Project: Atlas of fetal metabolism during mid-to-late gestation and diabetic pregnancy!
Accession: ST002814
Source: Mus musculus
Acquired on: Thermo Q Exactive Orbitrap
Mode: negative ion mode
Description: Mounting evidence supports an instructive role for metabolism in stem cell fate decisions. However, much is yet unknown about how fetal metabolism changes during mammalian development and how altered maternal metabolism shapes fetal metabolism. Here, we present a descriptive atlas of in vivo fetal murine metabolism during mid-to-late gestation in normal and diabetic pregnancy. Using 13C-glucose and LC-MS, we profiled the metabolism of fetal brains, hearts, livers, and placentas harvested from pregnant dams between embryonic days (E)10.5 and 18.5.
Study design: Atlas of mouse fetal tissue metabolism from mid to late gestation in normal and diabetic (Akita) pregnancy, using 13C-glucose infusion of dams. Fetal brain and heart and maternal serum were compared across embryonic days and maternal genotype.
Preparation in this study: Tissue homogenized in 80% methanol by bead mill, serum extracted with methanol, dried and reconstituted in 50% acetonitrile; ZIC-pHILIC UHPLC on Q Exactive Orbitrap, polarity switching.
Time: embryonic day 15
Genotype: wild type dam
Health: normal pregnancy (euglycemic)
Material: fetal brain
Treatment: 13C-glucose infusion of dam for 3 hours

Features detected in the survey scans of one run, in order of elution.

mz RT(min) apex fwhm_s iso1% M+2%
166.0646 0.49 1.6e4 51 - -
165.9965 0.66 2.7e4 41 - -
184.9332 0.72 3.0e4 54 - -
182.9303 0.84 4.4e4 51 - -
182.9388 0.89 4.0e4 17 - -
166.0277 1.01 2.3e4 24 - -
94.9914 1.06 1.2e4 38 - -
183.0279 1.17 1.1e5 20 - -
343.0626 1.17 1.9e4 58 - -
172.9567 1.23 1.5e5 68 - -
166.0472 1.23 1.8e4 27 - -
806.4961 1.40 2.1e5 12 58 -
832.5117 1.40 2.0e5 14 59 -
865.5004 1.40 1.8e5 21 60 -
760.5131 1.40 1.8e5 14 - -
808.5112 1.40 1.6e5 12 - -
838.5603 1.40 1.4e5 12 - -
485.1537 1.40 9.1e4 17 - -
739.5107 1.40 8.4e4 23 - -
92.7269 1.40 7.6e4 12 - -
416.7595 1.40 7.0e4 23 - -
878.4967 1.40 6.7e4 12 - -
167.0526 1.40 2.2e4 36 - -
773.5333 1.44 1.8e5 17 72 -
469.2479 1.44 1.6e5 14 - -
121.3210 1.44 1.3e5 20 - -
485.2340 1.44 1.2e5 23 100 -
789.5173 1.44 1.2e5 23 - -
182.8966 1.44 1.1e5 22 - -
786.5302 1.44 9.9e4 14 - -
547.3252 1.44 9.8e4 20 - -
760.4871 1.44 8.6e4 20 - -
732.4804 1.44 8.1e4 20 - -
782.4965 1.44 7.9e4 14 - -
758.4963 1.44 7.0e4 14 - -
890.5543 1.44 6.8e4 32 - -
637.3052 1.44 6.6e4 29 - -
564.3425 1.44 6.6e4 14 - -
881.5153 1.44 6.3e4 20 - -
184.8930 1.44 4.1e4 58 - -
864.5374 1.49 2.0e5 26 61 -
311.2947 1.49 1.7e5 20 - -
313.0779 1.49 1.3e5 23 - -
90.9517 1.49 1.0e5 14 - -
93.6185 1.49 8.8e4 17 - -
736.4905 1.49 7.8e4 20 - -
87.8372 1.49 6.6e4 17 - -
681.2949 1.49 6.1e4 11 - -
91.2426 1.49 5.8e4 26 - -
743.5404 1.49 3.6e4 14 - -
96.5093 1.49 3.6e4 11 - -
431.1367 1.54 1.9e5 35 - -
470.2557 1.54 1.7e5 20 44 -
91.1759 1.54 1.5e5 14 - -
400.3055 1.54 1.4e5 29 34 -
485.1723 1.54 1.4e5 26 49 -
896.5975 1.54 1.4e5 29 70 -
293.1775 1.54 1.4e5 23 - -
88.1727 1.54 1.2e5 14 - -
326.2691 1.54 1.1e5 20 - -
305.2478 1.54 9.4e4 23 - -
305.1784 1.54 9.3e4 17 - -
309.1721 1.54 9.3e4 23 - -
838.5223 1.54 9.3e4 20 77 -
411.3469 1.54 8.3e4 20 - -
804.5744 1.54 7.8e4 32 - -
269.0891 1.54 7.4e4 12 - -
378.2309 1.54 7.4e4 14 - -
716.5209 1.54 7.2e4 38 - -
342.2465 1.54 6.9e4 20 - -
359.1442 1.54 6.6e4 23 - -
84.9466 1.54 6.5e4 20 - -
373.2585 1.54 6.2e4 23 - -
854.5884 1.54 5.9e4 29 - -
259.2458 1.54 5.7e4 17 - -
555.2713 1.54 5.7e4 23 - -
421.2251 1.54 5.7e4 26 - -
267.2323 1.54 5.3e4 12 - -
91.0634 1.54 5.0e4 20 - -
486.5749 1.54 4.9e4 20 - -
804.5392 1.54 4.9e4 11 - -
547.1499 1.54 4.8e4 14 - -
828.5735 1.54 4.8e4 29 - -
547.6284 1.54 4.3e4 20 - -
183.0099 1.54 4.3e4 14 - -
433.1532 1.54 4.2e4 23 - -
738.4907 1.59 2.1e5 26 63 -
412.1879 1.59 2.0e5 20 18 -
401.2898 1.59 1.9e5 26 - -
336.3264 1.59 1.7e5 26 - -
271.2272 1.59 1.7e5 20 - -
280.2157 1.59 1.7e5 29 - -
298.2379 1.59 1.6e5 23 - -
283.2141 1.59 1.4e5 32 - -
299.2584 1.59 1.3e5 20 - -
356.2798 1.59 1.2e5 23 - -
267.0916 1.59 1.2e5 17 - -
714.5058 1.59 8.3e4 29 67 -
368.2617 1.59 8.0e4 26 - -
295.1229 1.59 7.7e4 17 - -
225.1851 1.59 7.5e4 15 - -
776.5465 1.59 7.2e4 23 - -
270.2071 1.59 7.2e4 14 - -
806.5891 1.59 7.0e4 38 - -
799.5596 1.59 6.8e4 32 62 -
88.0598 1.59 6.8e4 32 - -
70.8159 1.59 6.8e4 20 - -
241.1802 1.59 5.6e4 18 - -
327.1628 1.59 5.6e4 17 - -
688.4905 1.59 5.0e4 32 - -
742.5369 1.59 4.7e4 41 - -
85.1705 1.59 4.7e4 23 - -
403.3058 1.59 4.6e4 23 - -
371.2792 1.59 4.2e4 20 - -
93.3947 1.59 3.4e4 17 - -
308.2950 1.63 2.0e5 23 - -
269.1390 1.63 1.9e5 20 - -
248.0794 1.63 1.8e5 20 - -
227.1106 1.63 1.6e5 17 - -
283.1372 1.63 1.5e5 29 - -
283.3925 1.63 1.4e5 23 - -
227.2933 1.63 1.3e5 17 - -
294.2427 1.63 1.2e5 20 - -
244.1370 1.63 1.1e5 12 - -
524.2976 1.63 1.0e5 24 - -
197.1536 1.63 9.1e4 15 - -
70.0660 1.63 9.0e4 23 - -
183.0304 1.63 8.9e4 45 - -
249.1852 1.63 8.8e4 14 - -
778.5587 1.63 7.6e4 32 - -
358.2412 1.63 7.5e4 17 - -
91.2873 1.63 7.3e4 15 - -
421.1545 1.63 7.1e4 12 - -
568.2664 1.63 7.1e4 18 - -
511.1482 1.63 6.5e4 17 - -
239.2007 1.63 6.2e4 20 - -
310.3112 1.63 6.1e4 23 - -
763.5586 1.63 5.8e4 24 - -
801.5731 1.63 5.7e4 29 - -
249.1486 1.63 4.7e4 20 - -
265.0330 1.63 4.6e4 20 - -
283.1912 1.63 4.6e4 24 - -
372.2744 1.63 4.5e4 15 - -
223.0274 1.63 4.3e4 26 - -
182.9953 1.63 4.1e4 54 - -
239.1285 1.63 4.0e4 35 - -
88.2840 1.63 3.6e4 17 - -
401.3254 1.63 3.3e4 20 - -
296.2585 1.69 2.0e5 23 21 -
226.2167 1.69 1.7e5 20 - -
265.1076 1.69 1.7e5 18 - -
385.1649 1.69 1.4e5 20 - -
211.1328 1.69 1.3e5 18 - -
99.0801 1.69 1.2e5 18 - -
599.3186 1.69 1.2e5 27 - -
182.8973 1.69 1.2e5 64 - -
250.0747 1.69 9.2e4 12 - -
340.2482 1.69 8.5e4 20 - -
401.1594 1.69 8.1e4 18 - -
395.2429 1.69 6.7e4 15 - -
522.2820 1.69 6.4e4 20 - -
824.5807 1.69 6.1e4 38 - -
276.2327 1.69 6.0e4 20 - -
215.1643 1.69 5.7e4 12 - -
313.2375 1.69 5.5e4 14 - -
241.0711 1.69 3.8e4 18 - -
255.1595 1.69 3.6e4 21 - -
320.0410 1.73 2.0e5 18 - -
500.2767 1.73 1.9e5 21 31 -
253.1440 1.73 1.3e5 21 - -
308.2223 1.73 1.1e5 18 - -
604.3241 1.73 1.0e5 18 - -
280.2101 1.73 1.0e5 33 - -
255.1851 1.73 1.0e5 29 - -
255.3364 1.73 9.6e4 20 - -
462.2981 1.73 9.0e4 21 - -
199.1332 1.73 6.5e4 31 - -
283.2084 1.73 6.5e4 45 - -
280.3263 1.73 5.9e4 23 - -
293.2307 1.73 5.5e4 15 - -
339.1813 1.73 4.6e4 12 - -
287.2217 1.73 4.4e4 18 - -
166.0392 1.73 4.0e4 15 - -
306.2065 1.73 3.4e4 12 - -
478.2921 1.78 1.8e5 24 28 -
436.2820 1.78 1.7e5 24 - -
155.1063 1.78 1.5e5 18 - -
554.3077 1.78 1.5e5 21 - -
237.1126 1.78 1.4e5 12 - -
343.1904 1.78 1.2e5 18 - -
270.1163 1.78 1.1e5 15 - -
580.3240 1.78 8.8e4 21 - -
720.8950 1.78 8.7e4 24 65 -
464.3134 1.78 6.7e4 21 - -
213.1485 1.78 6.0e4 18 - -
201.1485 1.78 5.4e4 18 - -
227.1279 1.78 5.2e4 24 - -
244.1182 1.78 5.1e4 31 - -
450.2617 1.78 4.3e4 15 - -
435.2504 1.78 4.1e4 15 - -
273.1340 1.78 3.7e4 12 - -
482.2528 1.78 3.7e4 12 - -
409.2348 1.83 1.4e5 18 - -
170.1173 1.83 1.1e5 30 - -
141.0907 1.83 9.8e4 18 - -
185.1170 1.83 9.6e4 24 - -
257.1386 1.83 5.9e4 18 - -
200.0918 1.83 5.5e4 15 - -
113.0593 1.83 4.5e4 28 - -
242.1753 1.88 1.7e5 12 - -
528.2919 1.88 1.1e5 21 41 -
156.0264 1.88 1.1e5 12 - -
280.3111 1.88 8.7e4 21 - -
361.2012 1.88 7.3e4 15 - -
345.2060 1.88 6.7e4 18 - -
255.2735 1.88 6.3e4 15 - -
465.1432 1.88 5.6e4 12 - -
169.1220 1.88 5.3e4 24 - -
341.2797 1.88 5.3e4 24 - -
187.1327 1.93 2.1e5 15 - -
171.1014 1.93 1.9e5 21 - -
246.0797 1.93 1.9e5 18 - -
201.1120 1.93 1.6e5 15 - -
313.1187 1.93 9.1e4 13 - -
194.9875 1.93 8.5e4 13 - -
222.0431 1.93 8.0e4 9 - -
917.4748 1.93 7.1e4 12 - -
145.1219 1.93 7.0e4 12 - -
213.1122 1.93 6.5e4 15 - -
415.1386 1.93 6.3e4 21 - -
253.0711 1.93 5.2e4 9 - -
155.0700 1.93 4.9e4 24 - -
211.0965 1.93 4.2e4 15 - -
186.0759 1.93 3.0e4 22 - -
269.1024 1.93 2.5e4 19 - -
238.1268 1.98 1.9e5 18 - -
187.0963 1.98 1.2e5 15 - -
241.1437 1.98 1.2e5 13 - -
145.0855 1.98 1.1e5 13 - -
169.0858 1.98 1.1e5 19 - -
159.0649 1.98 1.1e5 34 - -
185.0806 1.98 1.0e5 15 - -
172.1331 1.98 1.0e5 9 - -
903.4601 1.98 9.9e4 16 83 -
218.0481 1.98 9.6e4 13 - -
175.0962 1.98 9.5e4 13 - -
163.0153 1.98 9.3e4 9 - -
127.0750 1.98 8.6e4 13 - -
233.1020 1.98 8.5e4 12 - -
243.1228 1.98 8.1e4 21 - -
215.0914 1.98 7.8e4 28 - -
205.1070 1.98 7.6e4 9 - -
216.0866 1.98 7.1e4 9 - -
200.1280 1.98 6.9e4 25 - -
227.0915 1.98 6.4e4 21 - -
213.0761 1.98 6.2e4 19 - -
229.1547 1.98 6.1e4 9 - -
197.0808 1.98 5.9e4 13 - -
152.0703 1.98 5.7e4 12 - -
217.1072 1.98 5.1e4 28 - -
245.1386 1.98 4.8e4 18 - -
241.1072 1.98 4.8e4 21 - -
203.0915 1.98 4.7e4 54 - -
231.1229 1.98 4.0e4 16 - -
237.1335 1.98 3.9e4 22 - -
229.1074 1.98 3.3e4 19 - -
248.0954 2.03 8.8e4 22 - -
173.0806 2.03 6.3e4 48 - -
226.1076 2.03 6.0e4 22 - -
170.0809 2.03 4.9e4 31 - -
201.0757 2.03 4.8e4 76 - -
243.0865 2.03 3.3e4 51 - -
185.1282 2.09 1.3e5 22 - -
140.0702 2.09 7.7e4 107 - -
273.0909 2.09 5.5e4 32 - -
116.9270 2.09 4.8e4 103 - -
215.0551 2.09 2.2e4 45 - -
182.9550 2.14 8.3e4 116 - -
145.0492 2.14 8.2e4 58 - -
156.0653 2.14 5.2e4 47 - -
249.0872 2.14 3.9e4 42 - -
137.0230 2.14 2.4e4 42 - -
904.5502 2.14 2.2e4 48 - -
166.0454 2.14 1.9e4 13 - -
91.0206 2.20 1.2e5 29 - -
191.1016 2.20 8.0e4 35 - -
242.0063 2.20 5.0e4 19 - -
206.0213 2.20 4.8e4 19 - -
665.2997 2.20 4.5e4 19 - -
103.0750 2.20 2.8e4 29 - -
166.0290 2.20 2.5e4 112 - -
185.0441 2.20 2.4e4 61 - -
201.1235 2.20 1.8e4 42 - -
182.9876 2.25 9.7e4 64 - -
158.0808 2.25 9.6e4 51 - -
182.9355 2.25 9.3e4 47 - -
102.0626 2.25 3.4e4 54 - -
126.0005 2.25 3.1e4 35 - -
171.1126 2.25 2.1e4 26 - -
161.0807 2.25 2.0e4 51 - -
182.9433 2.25 1.8e4 45 - -
229.0709 2.25 1.7e4 67 - -
186.1123 2.30 2.0e5 54 - -
113.0229 2.30 5.2e4 48 - -
200.0377 2.30 2.3e4 32 - -
876.5195 2.30 2.0e4 61 - -
88.0026 2.30 1.4e4 102 - -
121.0127 2.36 1.4e5 26 10 -
296.0814 2.36 9.2e4 35 - -
121.0092 2.36 4.2e4 13 - -
275.1030 2.36 2.3e4 38 - -
127.0387 2.36 1.9e4 67 - -
206.1385 2.36 1.8e4 22 - -
120.9919 2.41 2.1e5 13 - -
149.0263 2.41 7.8e4 35 - -
121.0215 2.41 5.2e4 26 - -
231.1341 2.41 2.6e4 58 - -
307.1656 2.41 1.8e4 51 - -
129.9989 2.41 1.6e4 99 - -
182.9377 2.46 9.5e4 16 - -
77.0380 2.46 4.9e4 35 - -
139.0056 2.46 3.6e4 99 - -
127.0499 2.46 2.6e4 42 - -
226.9531 2.46 1.3e4 22 - -
193.1068 2.46 1.3e4 112 - -
121.0243 2.52 1.7e5 19 - -
121.0234 2.52 1.6e5 32 - -
241.0821 2.52 1.1e5 29 - -
188.9852 2.52 6.4e4 16 - -
121.0354 2.52 3.4e4 26 - -
304.0778 2.52 3.1e4 32 - -
174.0218 2.52 3.1e4 42 - -
121.0171 2.52 2.9e4 19 - -
188.0338 2.52 2.3e4 45 - -
135.0107 2.52 1.6e4 42 - -
121.0396 2.57 1.8e5 26 - -
120.9933 2.57 1.8e5 19 - -
183.0303 2.57 6.7e4 16 - -
146.0267 2.57 5.6e4 42 - -
257.0771 2.57 3.8e4 29 - -
99.0073 2.57 2.9e4 67 - -
132.8664 2.57 2.0e4 38 - -
114.9349 2.57 1.9e4 99 - -
411.1874 2.57 1.7e4 23 - -
342.1661 2.57 1.5e4 38 - -
114.0183 2.57 1.3e4 96 - -
125.0230 2.57 1.1e4 38 - -
130.9298 2.62 3.2e4 147 - -
277.0589 2.62 2.5e4 26 - -
187.1154 2.62 2.0e4 45 - -
166.0600 2.62 1.9e4 48 - -
160.9481 2.62 1.6e4 106 - -
132.9279 2.62 1.4e4 45 - -
217.0709 2.62 1.4e4 38 - -
242.9820 2.68 1.4e5 38 - -
237.0906 2.68 1.0e5 67 - -
210.0067 2.68 1.0e5 29 - -
232.1181 2.68 5.0e4 48 - -
361.0450 2.68 3.7e4 51 - -
421.1673 2.68 1.7e4 83 - -
151.0499 2.73 2.0e5 26 8 -
121.0631 2.73 1.5e5 16 - -
250.0359 2.73 9.8e4 182 - -
197.0217 2.73 3.7e4 38 - -
174.0760 2.73 3.5e4 70 - -
194.9048 2.73 3.2e4 64 - -
121.0483 2.73 2.9e4 26 - -
126.0374 2.73 2.5e4 35 - -
426.2847 2.73 2.5e4 38 - -
166.1095 2.73 2.4e4 77 - -
156.9419 2.73 1.7e4 99 - -
228.9309 2.73 1.6e4 22 - -
140.9641 2.73 1.5e4 58 - -
127.0134 2.73 1.2e4 77 - -
122.9661 2.78 6.7e4 141 - -
188.0552 2.78 6.0e4 90 - -
144.0110 2.78 5.0e4 42 - -
100.0212 2.78 4.3e4 48 - -
147.0648 2.78 3.5e4 48 - -
188.9382 2.78 3.0e4 86 - -
167.0525 2.78 2.0e4 99 - -
200.0022 2.78 1.5e4 118 - -
182.9794 2.78 1.3e4 32 - -
116.9330 2.78 1.2e4 19 - -
113.0342 2.84 9.0e4 32 - -
199.0170 2.84 3.2e4 19 - -
343.0624 2.84 2.9e4 61 - -
312.0103 2.84 2.1e4 67 - -
276.0540 2.84 1.9e4 38 - -
204.9122 2.84 1.8e4 77 - -
268.0705 2.84 1.3e4 32 - -
206.9487 2.84 1.2e4 25 - -
154.0496 2.84 1.0e4 13 - -
177.0215 2.89 1.4e5 32 9 -
191.0813 2.89 5.5e4 42 - -
137.0342 2.89 4.0e4 51 - -
187.1074 2.89 3.0e4 77 - -
151.0058 2.89 2.7e4 42 - -
138.0546 2.89 2.6e4 48 - -
211.0364 2.89 2.6e4 38 - -
